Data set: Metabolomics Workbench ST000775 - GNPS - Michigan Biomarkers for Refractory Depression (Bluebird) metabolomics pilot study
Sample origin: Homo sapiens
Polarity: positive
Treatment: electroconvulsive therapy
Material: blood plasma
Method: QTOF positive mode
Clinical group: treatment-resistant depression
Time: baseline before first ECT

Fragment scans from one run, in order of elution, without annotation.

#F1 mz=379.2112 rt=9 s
{"peak_list": [[318.966,10],[316.924,6],[276.980,9],[275.011,21],[274.972,9],[258.968,23],[258.937,12],[257.971,5],[257.960,7],[257.009,7],[256.969,35],[256.958,5],[256.878,7],[214.953,100],[196.944,20],[195.040,10],[154.934,15],[149.024,46]]}

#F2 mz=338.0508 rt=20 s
{"peak_list": [[285.031,11],[283.033,4],[232.030,7],[230.035,4],[196.058,3],[179.030,97],[177.033,100],[141.058,3],[124.034,3],[105.084,4],[90.056,5],[88.058,19],[73.032,8],[71.034,19]]}

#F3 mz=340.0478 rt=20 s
{"peak_list": [[340.044,1],[287.044,10],[285.048,5],[234.042,4],[232.040,5],[198.065,1],[196.065,2],[181.036,32],[179.039,100],[177.043,31],[126.040,1],[107.086,2],[105.091,2],[90.062,6],[88.063,10],[73.035,7],[71.039,14]]}

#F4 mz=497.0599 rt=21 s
{"peak_list": [[497.064,4],[444.051,9],[442.075,8],[391.049,11],[389.052,5],[338.049,92],[336.056,38],[285.046,49],[283.052,45],[232.049,5],[232.037,9],[230.049,13],[196.062,7],[194.063,5],[179.039,49],[177.043,100],[124.042,6],[71.038,4]]}

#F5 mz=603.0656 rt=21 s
{"peak_list": [[550.053,15],[523.556,19],[499.051,16],[497.055,49],[444.057,90],[442.052,38],[391.057,49],[390.051,21],[389.050,24],[338.053,100],[337.048,27],[336.056,76],[285.044,22],[284.044,13],[283.048,61],[230.048,15],[179.041,29],[177.043,52]]}

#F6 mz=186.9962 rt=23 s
{"peak_list": [[186.995,24],[112.896,32],[104.993,100]]}

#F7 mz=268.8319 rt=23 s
{"peak_list": [[268.831,15],[187.031,1],[186.995,92],[186.840,1],[170.853,2],[156.041,2],[136.940,3],[112.896,100],[104.992,80],[96.921,1]]}

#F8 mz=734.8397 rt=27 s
{"peak_list": [[734.841,100],[636.861,53],[570.831,27],[554.882,12],[554.855,67],[538.889,19],[538.724,11],[496.891,11],[472.860,34],[472.843,13],[456.879,35],[316.919,18],[300.948,18],[292.875,80],[276.900,37],[218.944,15],[136.938,16],[112.897,14]]}

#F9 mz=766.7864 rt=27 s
{"peak_list": [[766.782,100],[668.836,17],[668.807,21],[586.877,11],[586.807,68],[570.830,72],[488.824,58],[472.852,69],[414.891,17],[390.865,16],[332.899,18],[316.919,32],[308.853,15],[292.874,84],[276.904,15],[234.915,15],[218.943,25],[112.896,9]]}

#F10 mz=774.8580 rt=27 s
{"peak_list": [[774.859,100],[676.911,9],[676.879,27],[594.878,63],[578.908,54],[562.928,4],[512.934,4],[512.873,15],[496.896,75],[480.925,27],[414.891,23],[398.920,24],[332.893,22],[316.919,72],[300.947,28],[234.916,24],[218.939,21],[136.938,16]]}

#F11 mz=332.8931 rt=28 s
{"peak_list": [[332.892,16],[272.951,2],[234.918,74],[234.176,1],[176.876,2],[136.940,100]]}

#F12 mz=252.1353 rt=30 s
{"peak_list": [[252.139,100],[235.171,49],[235.154,10],[234.127,4],[210.120,11],[199.106,5],[101.059,6]]}

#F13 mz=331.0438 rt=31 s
{"peak_list": [[331.042,100],[287.053,32],[270.946,20],[269.045,18],[251.033,13],[243.064,3],[232.993,4],[225.054,15],[207.043,10],[195.042,3],[183.044,3],[181.064,9],[181.029,3],[163.053,4],[138.023,2],[128.001,2],[124.008,5],[56.968,3]]}

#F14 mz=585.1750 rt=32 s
{"peak_list": [[585.173,100],[567.177,10],[503.002,4],[486.828,2],[376.972,13],[355.069,4],[334.912,3],[298.118,6],[297.128,5],[294.958,3],[136.983,2],[112.899,2]]}

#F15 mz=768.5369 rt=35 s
{"peak_list": [[768.536,18],[751.509,15],[393.285,74],[376.259,100],[375.060,2],[302.186,1]]}

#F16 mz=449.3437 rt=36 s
{"peak_list": [[449.346,100],[432.182,6],[431.311,1],[393.091,9],[389.139,5],[376.259,39],[209.132,3],[195.035,3],[74.097,16]]}

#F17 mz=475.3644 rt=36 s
{"peak_list": [[475.362,100],[473.841,1],[415.218,1],[376.257,80],[302.186,3],[293.184,2],[292.202,2],[100.113,8],[83.086,1],[59.064,2]]}

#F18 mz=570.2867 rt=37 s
{"peak_list": [[570.285,96],[535.387,1],[376.255,2],[371.213,1],[195.035,100],[152.995,1],[134.976,3],[116.968,13]]}

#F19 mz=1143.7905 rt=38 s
{"peak_list": [[1143.784,18],[768.534,78],[751.508,31],[393.285,100],[376.258,55]]}

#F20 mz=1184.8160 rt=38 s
{"peak_list": [[1184.813,15],[809.563,35],[434.311,100],[393.285,3],[376.259,4]]}

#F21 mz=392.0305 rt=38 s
{"peak_list": [[376.257,81],[375.251,34],[332.047,100],[331.973,12],[288.060,17],[270.045,27],[269.044,14],[250.174,3],[226.059,40],[149.024,8],[124.004,5]]}

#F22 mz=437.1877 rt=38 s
{"peak_list": [[437.193,100],[378.255,1],[377.260,20],[376.259,12],[375.077,1],[303.180,1],[303.108,1],[302.192,4],[294.185,1],[293.186,2],[292.203,2],[275.177,3],[260.150,1],[256.965,2],[218.133,1],[209.130,1],[208.145,1],[191.118,1]]}

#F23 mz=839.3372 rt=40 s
{"peak_list": [[839.344,8],[464.329,10],[463.317,4],[453.164,100],[425.137,23],[414.233,2],[414.212,2],[393.287,1],[376.260,1]]}

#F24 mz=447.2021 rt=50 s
{"peak_list": [[447.205,100],[430.245,2],[429.336,5],[429.008,2],[401.333,2],[391.144,9],[391.103,3],[353.186,16],[331.134,2],[297.124,5],[273.219,2],[255.207,2],[241.061,4],[195.036,3],[165.030,10],[147.118,2],[143.089,1],[59.063,5]]}

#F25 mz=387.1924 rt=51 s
{"peak_list": [[387.194,100],[370.187,64],[370.135,2],[331.130,98],[314.123,42],[313.121,15],[275.066,13],[258.064,2],[257.059,4],[231.078,6],[229.099,3],[227.046,3],[175.015,37],[147.118,1],[105.070,2],[101.059,1],[84.056,2],[83.051,4]]}

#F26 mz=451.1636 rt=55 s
{"peak_list": [[451.164,100],[434.212,4],[433.153,14],[395.103,34],[390.970,4],[387.192,15],[377.092,16],[339.042,2],[331.132,35],[321.024,6],[317.225,2],[275.070,6],[231.088,2],[231.072,2],[175.014,9],[165.031,3],[147.022,3],[117.011,3]]}

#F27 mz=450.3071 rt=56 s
{"peak_list": [[433.215,18],[433.183,100],[433.147,5],[433.132,7],[432.349,20],[414.345,21],[397.295,14],[394.097,17],[394.081,31],[392.257,15],[390.343,3],[320.233,12],[175.013,9],[147.117,2],[135.080,6],[119.085,49],[83.087,2],[59.063,15]]}

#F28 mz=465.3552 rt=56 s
{"peak_list": [[465.353,100],[448.208,89],[447.352,54],[429.344,34],[429.324,44],[419.359,22],[411.318,22],[387.313,26],[385.299,9],[383.211,9],[355.231,9],[344.003,9],[331.260,19],[292.200,9],[277.229,8],[195.039,11],[175.140,14],[59.063,39]]}

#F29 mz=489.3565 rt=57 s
{"peak_list": [[489.350,100],[472.236,2],[471.367,3],[429.237,7],[429.022,4],[429.006,1],[414.231,4],[403.246,4],[376.265,4],[367.006,1],[195.034,3],[59.066,3]]}

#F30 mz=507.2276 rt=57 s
{"peak_list": [[451.167,100],[433.147,21],[395.097,28],[377.080,25],[339.248,24],[331.134,23],[195.037,30],[116.974,3]]}

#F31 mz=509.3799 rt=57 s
{"peak_list": [[509.377,100],[492.394,13],[492.378,41],[491.371,47],[474.390,4],[474.363,25],[473.357,38],[456.358,29],[455.341,4],[449.310,4],[438.329,8],[429.342,16],[393.088,11],[378.267,15],[270.204,9],[206.161,6],[195.036,11],[163.151,7]]}

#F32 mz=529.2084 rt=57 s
{"peak_list": [[529.207,54],[512.395,3],[494.384,2],[483.194,1],[473.146,100],[467.215,1],[458.372,2],[457.196,1],[417.089,2],[409.201,1],[409.174,19],[394.213,4],[365.140,2],[335.121,2]]}

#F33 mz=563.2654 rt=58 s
{"peak_list": [[563.269,100],[545.309,3],[503.334,2],[503.304,11],[503.252,1],[503.126,1],[460.917,1],[195.039,3],[195.030,1],[116.969,1],[59.062,14]]}

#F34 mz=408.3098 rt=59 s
{"peak_list": [[408.308,55],[391.291,100],[373.289,35],[373.273,70],[355.259,68],[355.070,25],[352.096,34],[346.025,25],[345.244,25],[331.256,53],[331.049,41],[309.117,24],[281.045,23],[269.041,30],[261.185,29],[195.122,19],[149.024,72],[133.075,21]]}

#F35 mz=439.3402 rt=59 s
{"peak_list": [[439.341,23],[422.354,15],[421.335,100],[403.320,58],[385.302,23],[375.323,39],[368.289,5],[359.291,18],[285.215,12],[251.195,23],[240.153,15],[239.146,48],[238.993,22],[223.169,4],[175.144,10],[95.088,2],[67.065,4],[59.066,15]]}

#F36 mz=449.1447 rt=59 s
{"peak_list": [[449.146,100],[431.362,19],[413.335,27],[393.085,74],[376.253,4],[337.027,15],[337.015,27],[260.996,9],[260.989,3],[195.037,6],[163.012,14],[147.119,4],[59.064,1],[57.076,3]]}

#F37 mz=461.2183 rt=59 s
{"peak_list": [[461.221,100],[444.339,5],[419.188,5],[408.344,7],[353.181,17],[346.022,4],[297.133,6],[195.036,3],[165.032,20],[151.077,4],[59.064,4]]}

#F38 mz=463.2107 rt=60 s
{"peak_list": [[463.211,100],[446.125,3],[403.143,3],[381.103,5],[376.272,4],[376.250,1],[365.264,1],[195.037,1],[152.985,1],[88.074,1],[59.090,1],[59.062,22]]}

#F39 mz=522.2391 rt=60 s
{"peak_list": [[522.238,9],[505.220,18],[466.178,4],[466.160,2],[449.147,100],[393.081,36],[385.165,2],[337.023,12],[260.995,6],[163.021,3],[105.070,4]]}

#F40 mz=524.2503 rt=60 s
{"peak_list": [[524.249,8],[507.230,7],[451.164,100],[433.151,7],[395.102,27],[387.189,8],[377.092,7],[369.183,1],[339.037,3],[331.130,17],[275.070,2],[175.014,2],[165.032,2]]}

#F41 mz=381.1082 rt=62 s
{"peak_list": [[381.109,100],[321.132,8],[321.122,3],[260.955,11],[260.912,9],[239.130,9]]}

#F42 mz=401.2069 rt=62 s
{"peak_list": [[383.285,5],[333.217,23],[299.182,5],[296.957,5],[289.056,3],[280.939,3],[258.142,3],[59.063,100]]}

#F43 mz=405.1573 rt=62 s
{"peak_list": [[405.155,70],[388.216,3],[349.093,100],[347.154,23],[346.011,24],[293.049,8],[293.033,27],[258.993,8],[241.020,15],[175.016,17],[59.061,11]]}

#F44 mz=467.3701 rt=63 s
{"peak_list": [[467.369,84],[449.360,57],[431.353,100],[413.338,74],[407.137,6],[403.371,22],[403.352,12],[389.354,9],[389.333,9],[385.342,11],[277.212,7],[273.260,17],[205.153,8],[157.093,7],[149.131,11],[141.126,9],[133.100,7],[59.067,27]]}

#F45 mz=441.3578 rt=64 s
{"peak_list": [[441.360,32],[424.242,34],[423.346,100],[405.350,21],[380.953,8],[377.332,32],[364.196,47],[265.213,13],[180.977,17],[147.119,7],[121.102,2]]}

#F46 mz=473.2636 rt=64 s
{"peak_list": [[473.259,100],[420.355,6],[390.983,3],[279.094,9],[279.079,7],[195.037,20],[59.062,24]]}

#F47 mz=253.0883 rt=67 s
{"peak_list": [[253.090,19],[223.125,1],[195.035,100],[193.001,2],[152.986,1],[147.111,1],[134.979,6],[116.968,81],[114.952,2],[88.937,4],[59.063,46]]}

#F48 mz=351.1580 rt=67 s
{"peak_list": [[319.221,26],[277.084,100],[259.079,17],[249.090,2],[233.066,6],[233.056,4],[232.982,10],[231.082,13],[231.068,8],[221.100,21],[219.077,7],[218.097,5],[202.076,10],[193.067,78],[165.071,4],[133.035,3]]}

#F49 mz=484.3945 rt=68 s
{"peak_list": [[467.410,13],[467.365,91],[449.358,76],[431.350,100],[431.322,8],[421.365,16],[413.339,49],[403.359,52],[389.340,12],[371.334,7],[327.193,7],[293.250,8],[291.233,10],[273.250,9],[221.151,13],[177.117,8],[133.085,7],[89.061,8]]}

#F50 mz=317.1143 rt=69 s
{"peak_list": [[317.114,100],[300.262,13],[282.252,14],[274.972,4],[264.241,5],[264.231,3],[256.963,19],[196.953,2],[180.144,1],[156.151,1],[145.099,1],[109.102,1],[67.056,1]]}

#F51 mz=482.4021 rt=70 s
{"peak_list": [[482.409,67],[465.362,61],[464.311,16],[447.342,54],[429.346,11],[429.319,16],[411.334,6],[401.347,13],[383.324,7],[347.264,5],[289.225,10],[283.175,59],[279.226,16],[239.151,6],[211.139,8],[184.072,100],[151.104,6],[89.063,10]]}

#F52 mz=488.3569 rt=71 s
{"peak_list": [[488.355,100],[471.329,55],[453.370,1],[428.016,3],[425.367,5],[417.355,2],[359.204,23],[277.217,13],[263.233,2],[233.189,4],[209.118,1],[177.112,2],[171.135,2],[165.093,6],[133.086,4],[121.064,3],[89.062,3],[57.072,1]]}

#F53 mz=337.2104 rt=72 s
{"peak_list": [[337.208,28],[319.261,3],[295.029,1],[279.096,15],[278.207,2],[277.028,6],[244.081,2],[201.045,9],[130.895,2],[59.063,100]]}

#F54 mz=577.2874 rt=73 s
{"peak_list": [[577.288,100],[575.529,3],[560.385,50],[519.321,7],[517.312,6],[517.249,3],[448.258,11],[322.240,7],[278.219,7],[277.215,5],[234.201,4],[195.042,9],[184.075,3],[177.111,4],[147.083,3],[133.084,6],[89.060,5],[59.062,11]]}

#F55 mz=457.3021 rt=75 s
{"peak_list": [[457.301,100],[439.371,8],[399.244,3],[397.277,3],[397.219,7],[397.170,3],[397.143,3],[396.985,8],[355.214,3],[346.024,7],[337.198,21],[319.192,6],[314.993,5],[293.012,2],[256.962,3],[232.977,2],[195.037,2],[59.062,25]]}

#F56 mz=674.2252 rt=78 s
{"peak_list": [[674.218,23],[616.172,100],[614.179,53],[557.168,6],[555.180,2]]}

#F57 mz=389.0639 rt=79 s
{"peak_list": [[389.065,4],[371.054,21],[329.012,2],[223.065,3],[207.029,2],[195.036,100],[152.990,2],[134.981,5],[116.968,30],[116.051,1]]}

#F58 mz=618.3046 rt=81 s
{"peak_list": [[618.303,100],[616.348,1],[616.312,1],[559.244,1],[559.170,12],[558.283,15],[558.153,1],[502.263,6],[499.207,4],[455.188,4],[443.187,2],[439.191,1],[424.350,2],[337.201,1],[319.191,6],[296.054,1],[162.946,1],[104.107,5]]}

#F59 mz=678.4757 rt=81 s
{"peak_list": [[678.473,100],[676.319,1],[661.446,19],[618.305,4],[618.180,25],[617.192,2],[617.170,2],[616.162,1],[559.181,1],[535.319,1],[335.254,1],[317.249,1],[291.231,4],[265.165,1],[247.205,3],[177.110,2],[165.089,1],[133.085,3]]}

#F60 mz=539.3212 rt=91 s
{"peak_list": [[522.421,11],[521.418,100],[504.411,24],[503.409,36],[486.402,4],[485.397,10],[468.383,5],[467.391,8],[457.396,4],[391.354,15],[379.287,8],[375.367,4],[361.278,4],[357.278,3],[343.258,7],[321.276,4],[245.230,3],[223.169,3]]}
